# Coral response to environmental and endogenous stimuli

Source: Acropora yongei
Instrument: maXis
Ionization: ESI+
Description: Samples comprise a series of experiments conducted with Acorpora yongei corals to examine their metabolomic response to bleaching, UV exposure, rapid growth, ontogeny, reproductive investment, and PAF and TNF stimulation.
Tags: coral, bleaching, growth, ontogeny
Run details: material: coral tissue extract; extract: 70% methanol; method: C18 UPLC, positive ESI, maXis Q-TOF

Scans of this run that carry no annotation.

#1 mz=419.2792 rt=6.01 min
[129.1163,20],
[135.1136,18],
[152.0568,20],
[152.9858,19],
[183.0362,28],
[198.9939,18],
[355.1412,22],
[394.1805,24],
[400.9102,20],
[419.2766,100]

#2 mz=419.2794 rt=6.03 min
[119.0428,18],
[135.0048,21],
[177.1261,25],
[216.0452,27],
[221.1265,19],
[259.9383,20],
[329.3949,21],
[391.2381,21],
[417.3284,18],
[419.2732,100]

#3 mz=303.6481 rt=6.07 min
[104.1062,43],
[124.9991,27],
[162.9463,42],
[181.0224,26],
[184.0728,100],
[185.0778,24],
[187.1462,26],
[212.2338,32],
[240.0357,29],
[240.0983,36]

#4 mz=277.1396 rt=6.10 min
[100.0017,20],
[107.0857,23],
[119.0167,18],
[131.0012,100],
[147.0313,30],
[149.0112,29],
[156.0343,94],
[193.9781,28],
[194.9367,19],
[212.9436,26]

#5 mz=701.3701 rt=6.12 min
[97.0701,14],
[299.1597,24],
[323.1291,17],
[364.1530,14],
[365.1740,14],
[388.4558,15],
[395.1841,16],
[479.1481,14],
[634.2533,14],
[701.3655,100]

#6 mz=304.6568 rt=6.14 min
[104.1079,46],
[124.9970,75],
[159.0482,49],
[180.9552,40],
[181.0239,55],
[184.0739,100],
[184.1064,50],
[240.0154,40],
[240.0973,93],
[251.0933,42]

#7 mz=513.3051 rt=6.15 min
[163.1452,13],
[227.0757,16],
[261.2264,12],
[281.1056,13],
[296.0950,13],
[305.1143,13],
[308.8976,14],
[314.1206,15],
[475.9258,13],
[513.3032,100]

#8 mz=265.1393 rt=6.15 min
[98.9836,100],
[147.0312,8],
[147.0843,8],
[148.1167,10],
[156.0308,11],
[182.8932,9],
[195.0382,11],
[230.9335,8],
[231.1302,8],
[263.0725,8]

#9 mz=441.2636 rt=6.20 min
[135.0025,14],
[156.0407,18],
[173.0774,28],
[174.1326,14],
[184.0744,13],
[209.0472,14],
[209.0817,13],
[368.2490,14],
[376.1794,13],
[441.2616,100]

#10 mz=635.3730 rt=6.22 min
[97.0663,4],
[221.1148,3],
[260.1022,5],
[289.1519,8],
[300.1371,4],
[369.2036,100],
[370.2091,18],
[371.2134,16],
[429.9157,3],
[478.3304,3]

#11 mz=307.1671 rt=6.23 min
[104.1082,20],
[112.9903,29],
[118.9223,38],
[123.1313,19],
[128.0263,20],
[135.9268,21],
[136.9295,46],
[184.0720,100],
[210.9692,20],
[234.0472,24]

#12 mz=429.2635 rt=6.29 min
[117.0664,21],
[169.0881,19],
[218.0858,22],
[297.1508,27],
[323.1769,25],
[352.8829,23],
[363.1893,21],
[399.2440,21],
[401.1967,19],
[429.2603,100]

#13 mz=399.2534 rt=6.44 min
[95.0825,41],
[103.0739,23],
[123.0827,25],
[137.0964,21],
[144.1020,100],
[162.1048,21],
[168.8554,22],
[188.9992,23],
[196.0375,23],
[342.2712,34]

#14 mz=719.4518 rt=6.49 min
[184.0731,17],
[369.2016,8],
[371.2203,100],
[372.1358,5],
[372.2209,29],
[373.2310,9],
[409.2334,5],
[479.2798,4],
[580.7570,4],
[587.1243,4]

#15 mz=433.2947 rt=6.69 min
[119.1036,24],
[121.0269,19],
[158.9605,17],
[188.0673,18],
[291.1675,20],
[314.9044,18],
[315.1658,19],
[333.1748,19],
[344.8172,18],
[433.2895,100]

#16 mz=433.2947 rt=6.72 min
[183.0791,18],
[184.0725,44],
[185.0717,29],
[218.1476,22],
[231.1484,25],
[266.2782,18],
[324.3504,21],
[364.8828,18],
[367.2017,30],
[433.2934,100]

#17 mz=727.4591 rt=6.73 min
[132.1024,33],
[184.0747,33],
[211.1067,34],
[274.8908,36],
[371.2474,34],
[372.9442,44],
[519.3246,34],
[578.1216,34],
[725.4406,35],
[727.4545,100]

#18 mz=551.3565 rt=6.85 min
[109.0977,13],
[124.9955,11],
[184.0787,20],
[202.0572,12],
[221.1148,13],
[279.1208,11],
[305.9321,12],
[307.1517,12],
[399.7276,12],
[551.3586,100]

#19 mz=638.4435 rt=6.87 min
[107.9635,9],
[184.0726,100],
[185.0757,8],
[281.1757,10],
[289.2485,9],
[363.2238,12],
[373.2318,18],
[374.2352,11],
[449.7473,9],
[636.1747,8]

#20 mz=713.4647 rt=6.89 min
[293.1533,7],
[363.2122,100],
[364.2105,12],
[365.2166,9],
[373.2351,45],
[374.2373,21],
[413.2636,8],
[422.9648,8],
[591.8476,8],
[693.3722,9]

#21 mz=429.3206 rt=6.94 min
[107.0865,17],
[111.1275,13],
[154.9266,12],
[184.0705,25],
[186.0748,12],
[221.1353,14],
[294.3137,12],
[302.7828,14],
[321.1113,13],
[429.3183,100]

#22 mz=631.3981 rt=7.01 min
[184.0756,19],
[211.1479,10],
[327.1911,100],
[328.1989,24],
[331.1898,20],
[371.7012,11],
[469.3166,9],
[551.1714,11],
[569.3116,13],
[570.3201,14]

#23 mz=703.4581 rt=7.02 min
[106.0698,12],
[279.1547,11],
[327.1918,59],
[328.1995,27],
[397.2271,22],
[399.2543,100],
[400.2534,27],
[401.2368,13],
[568.3176,14],
[700.4423,14]

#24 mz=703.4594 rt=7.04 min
[184.0732,18],
[222.1192,18],
[231.0004,18],
[263.1926,20],
[294.2115,17],
[301.2475,17],
[373.2322,27],
[399.2525,100],
[400.2577,21],
[471.8454,20]

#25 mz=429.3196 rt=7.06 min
[162.9620,11],
[184.0690,12],
[197.9868,11],
[223.0686,12],
[233.0733,10],
[250.9621,11],
[281.0484,12],
[373.2049,12],
[425.1617,10],
[429.3177,100]

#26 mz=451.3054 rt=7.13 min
[193.0345,19],
[204.1120,22],
[332.1975,35],
[333.1985,63],
[333.2221,28],
[400.2592,47],
[415.2834,37],
[433.2915,100],
[434.2995,34],
[451.3082,51]

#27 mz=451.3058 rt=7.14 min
[147.0405,23],
[332.1963,80],
[333.2035,40],
[358.2017,21],
[383.2563,27],
[400.2581,23],
[415.2787,80],
[416.2897,43],
[433.2885,100],
[451.3036,67]

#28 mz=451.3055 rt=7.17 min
[147.0409,24],
[332.1953,71],
[333.2047,38],
[334.2023,20],
[383.2574,18],
[415.2809,62],
[416.2809,31],
[433.2924,100],
[434.2955,51],
[451.3017,58]

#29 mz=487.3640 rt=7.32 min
[114.0901,10],
[184.0791,9],
[192.9535,9],
[250.0800,10],
[285.1704,9],
[346.8741,11],
[403.2825,17],
[425.2601,9],
[471.3170,9],
[487.3587,100]

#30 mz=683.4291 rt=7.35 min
[184.0720,14],
[353.2077,100],
[354.2114,19],
[355.2139,17],
[356.1198,13],
[358.2524,13],
[393.2791,13],
[423.8374,11],
[488.9377,10],
[681.5126,11]

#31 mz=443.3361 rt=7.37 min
[155.1075,11],
[201.0344,9],
[215.0256,11],
[220.9342,9],
[237.1538,9],
[240.0588,10],
[243.0870,14],
[325.2006,11],
[328.8463,10],
[443.3336,100]

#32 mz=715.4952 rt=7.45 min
[184.0722,11],
[323.1581,7],
[357.2383,29],
[358.2343,8],
[381.2381,100],
[382.2437,20],
[383.2663,7],
[454.8349,6],
[547.7678,7],
[563.2179,7]

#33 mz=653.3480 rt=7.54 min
[501.2829,11],
[550.3468,11],
[562.2753,14],
[575.3138,19],
[576.3056,22],
[591.3399,13],
[593.3160,20],
[594.3268,22],
[635.3311,17],
[653.3469,100]

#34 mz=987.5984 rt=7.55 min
[246.1185,5],
[354.2528,6],
[355.2244,53],
[356.2298,26],
[357.2399,100],
[358.2429,24],
[359.2476,8],
[361.2852,6],
[654.3311,5],
[880.7653,6]

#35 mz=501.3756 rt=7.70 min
[157.0886,12],
[261.1550,13],
[281.1348,14],
[333.2154,16],
[371.1772,15],
[381.1857,13],
[383.8441,12],
[413.3281,12],
[499.3285,13],
[501.3736,100]

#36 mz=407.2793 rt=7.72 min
[135.0807,12],
[271.0627,12],
[281.1688,34],
[294.8183,11],
[295.1501,38],
[296.0189,10],
[307.1539,12],
[332.1482,11],
[362.2558,11],
[407.2741,100]

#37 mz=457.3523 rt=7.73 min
[132.9978,10],
[167.0777,6],
[251.0595,6],
[295.1977,6],
[345.0267,6],
[378.0683,6],
[391.2212,6],
[419.1545,6],
[426.3726,6],
[457.3474,100]

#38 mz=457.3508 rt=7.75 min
[165.0492,11],
[176.1153,10],
[199.1139,13],
[244.9109,13],
[261.1333,13],
[295.1882,12],
[313.1989,16],
[321.2103,14],
[395.2545,19],
[457.3456,100]

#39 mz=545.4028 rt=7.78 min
[161.1381,13],
[264.1486,14],
[265.1749,15],
[289.1129,13],
[372.8900,13],
[378.4522,19],
[413.2683,11],
[416.2716,15],
[543.3372,16],
[545.4014,100]

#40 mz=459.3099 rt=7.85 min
[115.0809,15],
[235.0405,11],
[249.1875,13],
[293.1845,13],
[403.3158,20],
[404.3091,12],
[405.1807,12],
[409.2664,12],
[441.2932,20],
[457.3495,100]

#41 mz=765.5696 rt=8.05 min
[184.0704,22],
[354.9497,13],
[383.2496,28],
[384.2589,14],
[385.2689,34],
[386.2575,13],
[403.2781,100],
[404.2841,37],
[405.2858,21],
[407.2761,13]

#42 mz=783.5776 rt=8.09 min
[184.0636,10],
[372.9026,10],
[380.4342,10],
[403.2802,100],
[404.2860,56],
[407.2736,19],
[429.2725,12],
[510.0968,10],
[555.8655,10],
[658.8776,10]

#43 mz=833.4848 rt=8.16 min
[184.0740,68],
[204.0506,14],
[288.9305,17],
[335.2539,13],
[460.8730,14],
[515.2419,17],
[781.5451,14],
[830.5695,13],
[830.6118,17],
[833.4814,100]

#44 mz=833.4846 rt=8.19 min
[184.0729,100],
[185.0854,23],
[310.9124,19],
[394.8958,20],
[521.2769,20],
[576.8210,19],
[620.4411,20],
[683.0008,20],
[830.5988,49],
[831.5968,31]

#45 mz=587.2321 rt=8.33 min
[184.0755,11],
[301.2076,9],
[455.2088,12],
[500.5186,10],
[514.1949,11],
[527.2199,22],
[543.2452,26],
[584.3739,10],
[585.3531,10],
[587.2278,100]

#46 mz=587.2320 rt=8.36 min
[165.9332,12],
[262.9184,12],
[289.1543,11],
[289.1780,12],
[313.8709,11],
[354.2158,12],
[515.2408,12],
[543.2401,12],
[543.2784,11],
[587.2288,100]

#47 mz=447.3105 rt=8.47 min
[149.0993,8],
[150.1241,8],
[158.9629,7],
[178.0251,7],
[383.2512,20],
[415.2796,89],
[416.2802,14],
[417.2966,12],
[445.3562,9],
[447.3077,100]

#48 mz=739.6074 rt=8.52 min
[221.1084,8],
[226.9515,11],
[296.9000,7],
[330.9022,7],
[381.2966,100],
[381.3962,6],
[382.3017,19],
[453.2184,7],
[455.9552,7],
[502.8487,7]

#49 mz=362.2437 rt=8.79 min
[125.0177,10],
[149.0243,21],
[158.9605,10],
[173.0891,7],
[225.0471,12],
[226.9619,12],
[247.1749,11],
[347.1567,10],
[360.3279,10],
[362.2403,100]

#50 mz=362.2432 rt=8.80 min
[123.0806,17],
[149.0242,35],
[158.9682,12],
[187.1462,12],
[275.2411,16],
[277.2025,19],
[305.1566,13],
[322.1504,10],
[345.2871,13],
[362.2446,100]

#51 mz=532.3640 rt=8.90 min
[155.1776,13],
[183.1608,13],
[200.9575,31],
[209.1115,16],
[216.9305,15],
[226.9510,18],
[243.9358,16],
[275.1232,14],
[354.8576,14],
[532.3660,100]

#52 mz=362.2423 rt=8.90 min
[109.0981,19],
[123.0837,16],
[149.0198,20],
[158.9612,16],
[185.8912,15],
[189.0712,21],
[276.2103,18],
[277.0841,16],
[344.2204,15],
[362.2426,100]

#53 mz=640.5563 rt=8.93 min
[136.0059,21],
[163.0414,20],
[195.1750,36],
[267.2690,18],
[267.2877,19],
[297.2008,18],
[298.2194,17],
[317.1729,17],
[367.2330,19],
[640.5528,100]

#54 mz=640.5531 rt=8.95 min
[140.1213,16],
[158.9607,12],
[195.1721,12],
[200.9527,13],
[216.9275,18],
[226.9512,13],
[337.8650,12],
[356.2834,22],
[500.4790,13],
[640.5526,100]

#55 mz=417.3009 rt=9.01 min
[107.9694,8],
[150.1257,13],
[158.9700,8],
[179.1017,8],
[317.2563,8],
[369.7755,8],
[385.2690,100],
[386.2731,27],
[387.2852,13],
[417.2961,21]

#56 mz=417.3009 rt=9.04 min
[90.9768,12],
[99.1379,14],
[123.0892,13],
[124.9999,12],
[363.2874,21],
[385.2692,100],
[386.2711,48],
[387.2871,21],
[415.2837,12],
[417.2979,51]

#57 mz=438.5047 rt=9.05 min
[114.0563,9],
[133.9801,12],
[138.9035,8],
[175.0320,9],
[186.2214,11],
[191.1006,8],
[204.1075,9],
[378.1894,11],
[399.2658,8],
[438.5031,100]

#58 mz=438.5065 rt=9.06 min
[130.0202,8],
[149.0946,6],
[153.0868,7],
[255.1226,6],
[267.1268,7],
[301.1509,9],
[321.2009,6],
[326.1562,6],
[367.2097,7],
[438.5036,100]

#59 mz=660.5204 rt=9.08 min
[256.2651,8],
[262.2563,12],
[500.4809,14],
[500.5233,8],
[518.4927,100],
[519.4932,58],
[520.4976,11],
[598.4553,13],
[641.5036,20],
[642.4962,9]

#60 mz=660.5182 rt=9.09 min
[252.8785,14],
[262.2546,72],
[263.2530,16],
[280.2629,37],
[500.4806,62],
[500.5537,21],
[501.4807,19],
[518.4910,100],
[519.4915,57],
[520.4904,17]

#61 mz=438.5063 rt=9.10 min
[129.0528,11],
[184.8904,10],
[187.2249,12],
[203.1447,11],
[216.9294,11],
[253.1394,10],
[267.1231,13],
[303.2158,14],
[399.1982,12],
[438.5030,100]

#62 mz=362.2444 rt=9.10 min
[123.0812,22],
[124.0826,17],
[158.9629,26],
[179.1474,25],
[200.9326,17],
[219.0980,17],
[230.0595,15],
[266.2327,16],
[275.1581,17],
[362.2426,100]

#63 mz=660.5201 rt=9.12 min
[109.0666,11],
[262.2500,57],
[280.2580,23],
[393.3053,11],
[500.4849,35],
[501.4846,20],
[518.4904,100],
[519.4996,42],
[520.4860,12],
[598.4650,16]

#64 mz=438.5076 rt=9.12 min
[107.9679,69],
[207.1270,72],
[232.0332,100],
[236.9303,66],
[237.2184,97],
[261.0565,60],
[284.9195,78],
[290.1772,60],
[317.1726,63],
[369.1536,73]

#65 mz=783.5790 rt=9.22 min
[184.0753,8],
[311.1446,3],
[393.2969,100],
[394.3023,37],
[395.3086,4],
[409.2754,3],
[411.2665,3],
[413.2661,63],
[414.2706,16],
[443.3185,6]

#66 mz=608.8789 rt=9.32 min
[121.0619,12],
[133.9800,11],
[200.9514,100],
[248.1675,15],
[276.1989,11],
[318.8719,15],
[330.9098,13],
[336.9254,14],
[427.8420,12],
[534.4443,13]

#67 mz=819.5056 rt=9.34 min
[236.1396,92],
[294.9414,93],
[332.1230,93],
[344.8790,86],
[537.3087,83],
[598.8106,90],
[757.5150,89],
[792.7210,85],
[816.5814,100],
[817.6636,82]

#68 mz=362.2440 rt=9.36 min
[90.9767,17],
[135.0833,19],
[149.0238,18],
[158.9601,12],
[167.1423,14],
[179.1462,18],
[226.9531,22],
[242.0606,20],
[302.1733,14],
[362.2408,100]

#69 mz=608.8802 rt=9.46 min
[119.0796,13],
[197.0751,12],
[200.9512,100],
[201.9550,19],
[203.0085,12],
[219.1332,11],
[226.9467,11],
[309.1634,13],
[435.2295,15],
[589.3192,11]

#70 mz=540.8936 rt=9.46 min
[111.0812,16],
[179.9660,16],
[181.0836,15],
[200.9515,100],
[226.9551,14],
[270.8602,16],
[321.1503,13],
[353.2566,14],
[403.2360,16],
[539.2720,12]

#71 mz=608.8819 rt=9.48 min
[158.9656,22],
[200.9522,100],
[226.9457,13],
[270.9721,17],
[277.1792,15],
[280.8958,15],
[358.8450,14],
[393.2952,15],
[447.8929,16],
[566.4535,14]

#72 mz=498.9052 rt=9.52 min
[137.0081,13],
[150.0318,15],
[158.9636,100],
[193.1562,15],
[226.9515,65],
[239.1319,23],
[241.1087,13],
[247.0846,14],
[323.1480,15],
[441.3011,16]

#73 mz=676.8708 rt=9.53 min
[199.1065,13],
[200.9512,100],
[226.9518,40],
[268.8440,12],
[270.9790,12],
[336.9282,25],
[339.1430,12],
[394.2986,12],
[404.9080,18],
[469.9157,13]

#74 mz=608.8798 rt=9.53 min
[200.9532,100],
[226.9507,29],
[244.8561,17],
[252.8773,18],
[268.9353,19],
[304.9760,16],
[336.9268,21],
[336.9524,23],
[343.3339,15],
[384.8724,15]

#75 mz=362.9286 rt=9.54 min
[158.9640,100],
[159.9709,26],
[177.1581,34],
[179.1450,35],
[180.1483,35],
[226.9441,45],
[293.1339,32],
[331.2623,29],
[331.9175,40],
[361.1470,27]

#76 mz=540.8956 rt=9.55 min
[111.1129,16],
[158.9626,16],
[176.9330,16],
[200.9520,100],
[209.0446,19],
[216.9121,15],
[226.9561,15],
[269.9575,16],
[291.1101,16],
[492.1877,16]

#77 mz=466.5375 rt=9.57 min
[107.9698,11],
[124.1181,10],
[128.9557,12],
[197.9760,14],
[226.9559,10],
[270.3204,21],
[367.2208,11],
[401.2328,11],
[429.2637,11],
[466.5350,100]

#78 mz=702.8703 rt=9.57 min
[158.9630,29],
[226.9510,100],
[282.1879,19],
[352.9055,17],
[362.9231,22],
[417.9427,17],
[446.3355,18],
[494.8843,28],
[660.8603,17],
[698.4509,24]

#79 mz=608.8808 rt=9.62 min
[158.9618,11],
[198.9767,12],
[200.9508,100],
[201.9494,12],
[252.8797,11],
[268.9443,12],
[268.9704,15],
[270.7947,12],
[336.9428,18],
[565.3635,11]

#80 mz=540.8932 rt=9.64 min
[175.0715,18],
[178.1048,15],
[200.9519,100],
[201.9609,14],
[250.1624,15],
[252.8840,16],
[272.9114,17],
[277.9481,12],
[339.8463,14],
[539.3234,14]

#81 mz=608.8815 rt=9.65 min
[163.1580,12],
[200.9508,100],
[202.9898,11],
[226.9473,21],
[293.9929,12],
[312.9579,13],
[336.9352,12],
[359.3047,12],
[388.8563,12],
[394.2948,12]

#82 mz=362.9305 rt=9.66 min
[141.0911,26],
[158.9635,46],
[159.9683,29],
[179.1372,27],
[214.2297,26],
[226.9500,100],
[230.0606,33],
[243.0622,26],
[333.2021,24],
[360.3620,27]

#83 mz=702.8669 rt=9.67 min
[158.9621,25],
[226.9523,100],
[227.9508,15],
[227.9694,17],
[254.9127,17],
[294.9366,28],
[343.1490,15],
[354.8487,20],
[413.2690,14],
[632.8516,15]

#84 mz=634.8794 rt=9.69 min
[158.9616,24],
[200.9502,14],
[226.9521,100],
[227.9571,17],
[294.9408,23],
[362.9273,12],
[393.2930,14],
[394.3026,15],
[413.2863,12],
[521.1238,12]

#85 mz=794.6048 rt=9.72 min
[135.0028,16],
[184.0722,100],
[185.0727,19],
[226.9539,46],
[320.8659,16],
[446.8956,15],
[520.8506,18],
[680.5180,14],
[683.8499,14],
[794.6053,15]

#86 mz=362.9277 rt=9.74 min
[121.0991,51],
[133.0739,43],
[158.9617,100],
[179.1473,40],
[229.0050,44],
[249.1333,50],
[261.1974,40],
[343.1633,42],
[344.2222,46],
[347.1638,42]

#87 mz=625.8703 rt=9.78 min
[200.9520,100],
[216.9178,17],
[218.9191,17],
[226.9498,59],
[227.9614,19],
[336.9269,23],
[400.9019,15],
[421.9053,23],
[489.3260,18],
[489.8830,16]

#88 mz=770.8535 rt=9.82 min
[184.0731,41],
[185.0772,28],
[226.9513,100],
[226.9979,20],
[268.9550,19],
[294.9379,43],
[378.9213,21],
[381.2998,22],
[441.8731,19],
[597.5323,24]

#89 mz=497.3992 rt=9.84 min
[90.9721,10],
[158.9633,35],
[159.9752,10],
[173.0753,8],
[184.8844,11],
[226.9449,36],
[295.1224,9],
[329.1663,9],
[495.3196,9],
[497.3919,100]

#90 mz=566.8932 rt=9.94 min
[158.9622,69],
[190.9215,13],
[216.9215,14],
[226.8493,13],
[226.9498,100],
[228.9558,14],
[283.2615,12],
[320.8505,13],
[327.3207,13],
[336.2306,14]

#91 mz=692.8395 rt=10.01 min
[158.9583,19],
[172.9821,18],
[200.9489,100],
[216.9276,38],
[226.9490,50],
[252.1690,20],
[268.9420,30],
[284.9136,18],
[459.4271,20],
[512.8743,25]

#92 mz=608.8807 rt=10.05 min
[200.9522,100],
[201.9545,9],
[218.9217,9],
[239.0918,8],
[283.2591,10],
[336.9202,21],
[341.0181,9],
[396.1272,8],
[450.3012,9],
[458.3906,8]

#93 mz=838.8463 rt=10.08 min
[145.9669,19],
[184.0744,21],
[211.0898,20],
[226.9508,100],
[294.9398,40],
[362.9240,39],
[427.8472,19],
[430.9135,88],
[498.9081,33],
[505.8853,24]

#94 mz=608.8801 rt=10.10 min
[122.0628,14],
[158.9622,11],
[200.9520,100],
[202.9524,11],
[226.9488,39],
[255.0561,14],
[270.9875,13],
[336.9301,29],
[435.3430,11],
[452.8644,12]

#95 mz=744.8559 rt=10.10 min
[107.9679,18],
[200.9506,80],
[226.9518,41],
[268.9395,18],
[294.9361,32],
[336.9271,100],
[371.9312,20],
[404.9092,47],
[473.8194,19],
[488.8605,21]

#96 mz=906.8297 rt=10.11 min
[158.9621,29],
[226.9553,100],
[236.2509,23],
[362.9268,26],
[430.9117,47],
[480.8413,21],
[498.9016,30],
[499.8962,25],
[563.8521,27],
[582.8690,23]

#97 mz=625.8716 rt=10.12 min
[150.1342,21],
[200.9521,94],
[201.9612,21],
[216.9212,39],
[226.9509,100],
[300.8887,20],
[340.3644,20],
[359.1470,23],
[463.8352,22],
[621.4297,20]

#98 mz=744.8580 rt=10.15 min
[200.9488,65],
[226.9492,45],
[243.9447,19],
[336.9246,100],
[379.9419,19],
[385.2319,24],
[404.8336,19],
[447.2537,18],
[497.0883,21],
[733.7857,17]

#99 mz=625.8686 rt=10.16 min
[158.9648,32],
[200.9565,100],
[216.9224,29],
[226.9521,100],
[270.9857,18],
[282.9547,18],
[340.3758,21],
[354.7895,19],
[354.8832,19],
[595.5070,20]

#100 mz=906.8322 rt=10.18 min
[200.9563,27],
[216.9349,20],
[221.1113,19],
[226.9491,100],
[294.9425,20],
[336.9166,21],
[362.9203,39],
[430.9048,62],
[447.9041,22],
[902.7336,20]
